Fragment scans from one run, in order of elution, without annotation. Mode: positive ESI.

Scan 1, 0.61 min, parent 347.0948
136.0620, 46
152.0574, 10
164.9212, 29
185.0382, 4
203.0523, 48
224.9298, 7
242.9456, 9
271.0043, 5
329.0819, 5
347.0939, 100

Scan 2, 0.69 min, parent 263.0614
131.0175, 20
154.9678, 20
155.0185, 23
162.9950, 42
172.9790, 22
173.0293, 21
182.9609, 28
190.9886, 62
200.9730, 35
218.9837, 100

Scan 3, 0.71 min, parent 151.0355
82.0150, 18
86.9943, 100
88.9909, 17
100.0244, 28
105.0038, 72
110.0099, 39
123.0133, 23
125.9927, 26
128.0200, 71
146.0296, 30

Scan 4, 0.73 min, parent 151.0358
82.0158, 22
86.9937, 100
87.9961, 15
100.0258, 36
105.0042, 65
110.0101, 31
123.0152, 34
128.0197, 80
135.0313, 15
146.0307, 16

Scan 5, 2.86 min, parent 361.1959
114.0920, 13
150.0909, 8
180.1006, 5
198.1119, 23
216.1231, 100

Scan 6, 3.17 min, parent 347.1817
86.0978, 9
91.0554, 11
116.0722, 9
119.0499, 14
127.0387, 20
136.0760, 100
137.0780, 9
170.0807, 11
188.0916, 26
212.1292, 8

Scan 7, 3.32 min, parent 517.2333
183.1126, 100
184.1160, 14
211.1069, 7
213.0862, 6
228.1324, 6
312.1558, 94
313.1588, 18
340.1504, 48
341.1550, 10
455.2167, 9

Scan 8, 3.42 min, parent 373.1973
86.0986, 6
116.0702, 4
127.0386, 6
128.1076, 6
129.1024, 5
156.0647, 4
212.1281, 15
230.1385, 100
231.1432, 12

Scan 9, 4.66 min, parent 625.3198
477.9903, 5
540.0061, 13
541.0089, 3
558.0170, 4
622.0289, 100
623.0319, 27

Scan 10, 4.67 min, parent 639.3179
343.1647, 55
344.1738, 100
345.1775, 29
468.2489, 24
469.2534, 7
500.2477, 4
515.2434, 15
516.2523, 6
639.3198, 35

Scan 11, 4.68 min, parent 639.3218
343.1649, 53
344.1740, 100
345.1763, 29
346.1752, 4
377.1755, 5
468.2493, 24
469.2509, 7
515.2460, 9
516.2548, 6
639.3224, 32

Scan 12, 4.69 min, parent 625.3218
477.9892, 6
540.0059, 14
558.0161, 5
622.0291, 100
623.0317, 28

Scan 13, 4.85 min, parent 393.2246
333.0633, 8
343.1701, 6
391.2098, 23
393.2234, 100

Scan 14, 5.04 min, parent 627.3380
343.1657, 19
347.1593, 34
359.1631, 19
360.1694, 13
361.1768, 14
377.1702, 100
378.1755, 30
484.2448, 33
502.2538, 25
624.0338, 62

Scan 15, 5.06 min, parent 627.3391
180.1033, 24
343.1672, 25
344.1706, 16
347.1600, 48
359.1593, 17
377.1712, 100
378.1697, 33
484.2495, 23
502.2553, 21
624.0327, 79

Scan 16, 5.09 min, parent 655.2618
180.1024, 40
373.1199, 31
374.1248, 17
429.1640, 24
466.2360, 100
467.2415, 56
468.2432, 16
531.1842, 30
532.1935, 18
655.2599, 55

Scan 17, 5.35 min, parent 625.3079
393.9705, 4
475.9940, 3
477.9883, 5
540.0058, 13
541.0078, 3
558.0170, 4
622.0291, 100
623.0320, 26

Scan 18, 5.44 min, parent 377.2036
95.0855, 5
102.9507, 4
104.9698, 17
122.9761, 6
135.1178, 5
359.1943, 17
375.2161, 9
377.2030, 100

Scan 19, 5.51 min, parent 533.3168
213.1641, 8
215.1801, 9
253.1960, 23
281.2264, 11
381.3140, 34
382.3196, 20
399.3255, 100
400.3300, 30
401.3346, 10
417.3373, 21

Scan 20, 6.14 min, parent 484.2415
124.9389, 10
167.9812, 11
184.0736, 8
185.9867, 4
299.2600, 19
423.1885, 100
424.1938, 19
435.2486, 6
441.1993, 9
484.2405, 36

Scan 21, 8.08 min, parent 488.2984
349.2153, 5
432.2310, 11
488.2987, 100

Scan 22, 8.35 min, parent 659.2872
184.8892, 3
453.2475, 4
659.2869, 100

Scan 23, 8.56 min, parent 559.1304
184.8902, 6
198.9739, 5
216.9208, 4
284.8120, 3
352.2320, 4
465.2336, 9
559.1316, 100

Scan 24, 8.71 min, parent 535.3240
184.8857, 11
282.2853, 5
479.2613, 10
535.3237, 100

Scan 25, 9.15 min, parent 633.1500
184.8884, 2
223.0633, 2
264.2645, 2
357.0680, 3
633.1499, 100

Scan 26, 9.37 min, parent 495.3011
162.9064, 4
184.8904, 11
237.1061, 4
284.8148, 5
493.2246, 7
495.2986, 100

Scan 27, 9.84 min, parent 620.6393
331.9546, 8
393.9701, 20
413.9771, 12
415.9743, 15
455.9883, 20
475.9940, 16
477.9887, 32
540.0059, 100
541.0093, 13
558.0169, 31

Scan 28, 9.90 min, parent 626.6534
184.8882, 10
190.9018, 27
415.9738, 7
477.9916, 9
541.0045, 16
542.0118, 11
559.0111, 8
623.0342, 100
624.0341, 91
625.0388, 9

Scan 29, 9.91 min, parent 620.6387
331.9524, 8
393.9705, 20
413.9757, 12
415.9752, 16
455.9864, 17
475.9919, 19
477.9882, 39
540.0059, 100
541.0075, 11
558.0159, 29

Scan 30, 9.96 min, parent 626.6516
158.9631, 7
184.8902, 7
190.9013, 34
208.9099, 7
223.2071, 8
541.0068, 16
559.0159, 6
623.0317, 100
624.0303, 64
625.0380, 19

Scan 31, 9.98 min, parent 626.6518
184.8902, 8
190.9013, 33
191.9001, 6
540.0005, 7
541.0084, 16
559.0199, 6
622.0330, 5
623.0323, 100
624.0350, 75
625.0481, 6

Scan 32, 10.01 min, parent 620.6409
331.9542, 13
393.9693, 18
413.9755, 14
415.9728, 14
455.9867, 22
475.9932, 21
477.9885, 41
540.0065, 100
541.0109, 14
558.0164, 38

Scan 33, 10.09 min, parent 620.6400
331.9552, 13
393.9718, 30
413.9765, 16
415.9694, 12
455.9890, 20
475.9940, 24
477.9900, 36
540.0062, 100
541.0078, 12
558.0152, 36

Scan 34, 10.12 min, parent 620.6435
331.9543, 11
393.9715, 23
413.9763, 15
415.9725, 13
455.9865, 17
475.9913, 19
477.9889, 40
540.0057, 100
541.0078, 11
558.0162, 24

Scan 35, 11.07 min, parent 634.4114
90.9779, 15
158.9644, 46
162.0511, 4
176.0658, 3
226.9520, 50
354.2419, 4
396.2167, 22
397.2096, 3
398.2169, 3
634.4085, 100

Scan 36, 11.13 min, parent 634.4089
90.9778, 13
158.9644, 42
184.8871, 4
200.9519, 3
226.9505, 74
296.9986, 3
362.9271, 6
396.2127, 24
632.4006, 4
634.4073, 100

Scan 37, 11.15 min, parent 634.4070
90.9778, 15
158.9647, 42
184.8867, 3
226.9517, 77
294.9321, 4
330.2377, 4
362.9259, 5
396.2146, 21
397.2186, 5
634.4086, 100

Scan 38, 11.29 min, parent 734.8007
90.9780, 11
158.9646, 28
226.9511, 100
294.9400, 6
362.9283, 14
430.9099, 3
691.5002, 3

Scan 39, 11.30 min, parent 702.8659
90.9772, 12
158.9647, 39
200.9534, 4
226.9524, 100
227.9518, 7
294.9384, 7
362.9257, 17
634.4081, 30
635.4167, 14

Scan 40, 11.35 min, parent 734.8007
90.9791, 5
158.9652, 29
226.9513, 100
227.9534, 4
294.9373, 5
362.9258, 12
430.9128, 4

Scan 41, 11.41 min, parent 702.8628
90.9780, 8
158.9641, 28
200.9520, 4
226.9512, 100
294.9384, 3
362.9254, 15
430.9111, 8
634.4089, 14
635.4088, 5

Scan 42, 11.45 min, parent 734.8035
90.9773, 9
158.9646, 22
226.9516, 100
294.9374, 6
362.9277, 14
691.5065, 3

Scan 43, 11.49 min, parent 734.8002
90.9771, 9
158.9644, 30
226.9512, 100
227.9546, 3
294.9368, 7
362.9249, 14
430.9163, 3

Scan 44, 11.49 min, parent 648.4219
158.9645, 8
176.0679, 4
184.8921, 5
200.9521, 5
226.9503, 14
347.1047, 4
410.2306, 18
411.2321, 6
646.4062, 12
648.4241, 100

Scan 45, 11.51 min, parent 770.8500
90.9779, 8
158.9642, 20
226.9513, 100
227.9540, 3
294.9396, 7
362.9262, 23
430.9115, 14
634.4056, 7
635.4077, 4

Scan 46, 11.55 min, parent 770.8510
90.9780, 6
158.9641, 21
226.9511, 100
227.9533, 5
294.9386, 6
362.9254, 20
430.9109, 12
634.4069, 5

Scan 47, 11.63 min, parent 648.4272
90.9780, 5
158.9637, 13
175.0370, 5
176.0667, 9
226.9524, 25
311.0078, 6
347.1036, 6
410.2310, 18
646.4092, 9
648.4244, 100

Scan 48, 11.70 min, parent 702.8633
90.9779, 9
158.9647, 24
226.9515, 100
294.9399, 5
362.9260, 16
430.9172, 4
634.4132, 9

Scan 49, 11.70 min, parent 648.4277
90.9773, 6
158.9649, 14
164.9224, 4
172.0350, 4
226.9507, 30
330.2415, 5
410.2293, 22
411.2400, 7
646.4172, 10
648.4288, 100

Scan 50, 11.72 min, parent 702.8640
90.9783, 5
158.9644, 26
226.9521, 100
227.9548, 4
294.9390, 5
362.9247, 10
430.9136, 7
634.4120, 6

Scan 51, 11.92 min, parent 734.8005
90.9771, 9
158.9643, 26
226.9515, 100
227.9550, 5
294.9403, 5
362.9277, 13
430.9136, 4

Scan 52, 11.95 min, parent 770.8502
158.9645, 14
226.9513, 100
227.9563, 4
294.9373, 9
362.9255, 24
430.9138, 15

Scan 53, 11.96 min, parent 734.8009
90.9779, 10
158.9643, 28
226.9513, 100
294.9399, 5
362.9247, 19
430.9150, 6
691.5141, 4

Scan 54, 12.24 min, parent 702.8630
90.9777, 7
158.9643, 28
226.9513, 100
227.9530, 3
294.9381, 5
362.9258, 15
430.9106, 6
634.4067, 5

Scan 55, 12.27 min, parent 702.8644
90.9780, 6
158.9639, 27
226.9514, 100
227.9554, 4
294.9401, 6
362.9260, 17
430.9123, 5
634.4133, 6

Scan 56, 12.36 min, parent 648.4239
90.9782, 5
158.9662, 7
216.9249, 5
226.9505, 11
347.0948, 5
410.2312, 19
411.2341, 4
646.4063, 10
646.4575, 4
648.4247, 100

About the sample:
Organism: Kyphosus hawaiiensis
Instrument: maXis
Preparation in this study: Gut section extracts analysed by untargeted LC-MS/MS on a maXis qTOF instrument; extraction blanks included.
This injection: material: hindgut; treatment: Gracilaria diet; setting: farmed
Project: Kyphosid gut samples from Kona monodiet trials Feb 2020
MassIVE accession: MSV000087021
